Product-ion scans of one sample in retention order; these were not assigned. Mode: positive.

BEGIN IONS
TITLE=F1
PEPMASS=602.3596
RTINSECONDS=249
129.102 100
199.180 88
141.102 59
86.097 58
169.097 53
186.124 47
227.104 45
227.175 26
569.833 25
199.106 23
256.127 22
340.186 22
283.140 21
84.082 19
END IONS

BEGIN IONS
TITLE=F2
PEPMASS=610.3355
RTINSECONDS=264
184.073 100
104.108 20
594.331 13
610.331 11
592.323 8
129.102 7
593.325 5
185.078 5
576.325 5
END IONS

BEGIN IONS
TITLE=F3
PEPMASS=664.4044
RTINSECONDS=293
434.240 100
110.072 95
664.404 50
533.307 27
435.244 27
237.135 22
209.140 20
368.229 16
86.096 10
111.074 9
534.305 8
369.238 7
166.060 6
350.220 5
END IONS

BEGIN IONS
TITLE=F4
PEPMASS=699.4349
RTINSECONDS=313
369.195 100
387.206 57
370.199 26
353.232 20
699.437 11
367.214 10
247.086 9
388.209 6
375.215 6
351.184 5
367.175 5
END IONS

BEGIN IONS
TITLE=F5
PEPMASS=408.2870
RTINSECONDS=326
114.066 100
295.228 34
392.291 28
210.159 19
278.188 18
277.214 12
296.233 9
408.282 8
279.233 8
375.211 6
296.200 5
247.085 5
364.305 5
115.071 5
END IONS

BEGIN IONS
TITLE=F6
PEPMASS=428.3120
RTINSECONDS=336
428.313 100
132.076 40
410.301 16
242.189 15
90.057 8
243.189 8
369.195 7
141.128 6
125.095 6
158.115 5
153.130 5
272.159 5
411.305 5
135.116 4
END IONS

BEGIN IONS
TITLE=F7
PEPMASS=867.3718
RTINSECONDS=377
453.167 100
454.171 27
455.169 12
END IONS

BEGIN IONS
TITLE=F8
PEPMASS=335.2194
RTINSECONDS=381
335.219 100
294.242 5
END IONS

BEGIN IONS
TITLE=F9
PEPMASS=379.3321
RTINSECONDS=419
379.332 100
293.295 26
294.298 7
END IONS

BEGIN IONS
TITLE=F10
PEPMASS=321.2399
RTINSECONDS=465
304.264 100
164.107 47
305.267 26
252.231 14
262.252 10
178.120 6
248.238 6
306.269 5
136.114 5
250.257 4
165.110 4
263.260 4
END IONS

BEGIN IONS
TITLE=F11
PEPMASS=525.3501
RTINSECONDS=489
525.350 100
184.072 8
323.197 5
174.994 4
END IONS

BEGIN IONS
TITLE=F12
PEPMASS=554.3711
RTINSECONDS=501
554.373 100
299.196 38
300.196 7
END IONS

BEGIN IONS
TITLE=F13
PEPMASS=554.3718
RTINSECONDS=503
554.372 100
END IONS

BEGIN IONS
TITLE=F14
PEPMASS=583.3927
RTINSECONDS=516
583.394 100
135.004 6
END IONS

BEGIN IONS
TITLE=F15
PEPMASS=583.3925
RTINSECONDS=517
583.394 100
558.017 2
END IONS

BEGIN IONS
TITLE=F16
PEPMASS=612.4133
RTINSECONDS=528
612.414 100
200.954 5
END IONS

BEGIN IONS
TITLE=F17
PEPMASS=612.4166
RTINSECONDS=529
612.415 100
612.915 64
END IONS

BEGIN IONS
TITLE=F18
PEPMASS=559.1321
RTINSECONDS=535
559.133 100
128.951 3
END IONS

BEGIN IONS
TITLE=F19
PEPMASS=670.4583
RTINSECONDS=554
670.458 100
670.957 75
670.549 3
END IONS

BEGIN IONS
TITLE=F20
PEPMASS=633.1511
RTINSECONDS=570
633.153 100
357.069 2
END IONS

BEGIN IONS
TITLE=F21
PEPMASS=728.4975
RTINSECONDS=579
728.501 100
184.074 4
158.967 3
END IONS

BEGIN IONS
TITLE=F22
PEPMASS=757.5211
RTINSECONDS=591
757.522 100
184.073 29
END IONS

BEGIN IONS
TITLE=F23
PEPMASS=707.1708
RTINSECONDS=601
707.171 100
200.953 3
END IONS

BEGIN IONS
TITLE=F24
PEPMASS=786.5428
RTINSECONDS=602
786.539 100
184.073 66
184.889 5
320.864 5
END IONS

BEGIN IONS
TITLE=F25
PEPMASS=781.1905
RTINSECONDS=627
781.190 100
200.955 5
459.100 4
284.815 3
END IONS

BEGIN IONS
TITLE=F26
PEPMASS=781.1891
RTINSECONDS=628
781.190 100
226.955 2
200.949 2
184.075 2
216.923 2
352.802 2
END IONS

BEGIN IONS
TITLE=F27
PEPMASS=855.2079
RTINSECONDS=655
855.209 100
226.952 4
355.073 4
216.919 3
356.076 3
357.077 3
853.588 3
300.064 2
223.061 2
359.029 2
END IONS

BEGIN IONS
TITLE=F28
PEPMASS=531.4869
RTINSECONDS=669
531.489 100
158.963 14
90.978 10
226.950 8
135.003 3
END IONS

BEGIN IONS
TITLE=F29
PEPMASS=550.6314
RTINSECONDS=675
550.631 100
306.139 7
305.148 5
END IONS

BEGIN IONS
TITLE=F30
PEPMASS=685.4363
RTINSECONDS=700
685.435 100
158.967 2
END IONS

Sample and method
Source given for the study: food metagenome
Acquired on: maXis
Sample: material: ground meat; strain: organic, Sun Fed Ranch; extract: ethanol-water (19:1); method: C18 RP-UHPLC, positive ESI, maXis Impact
Project: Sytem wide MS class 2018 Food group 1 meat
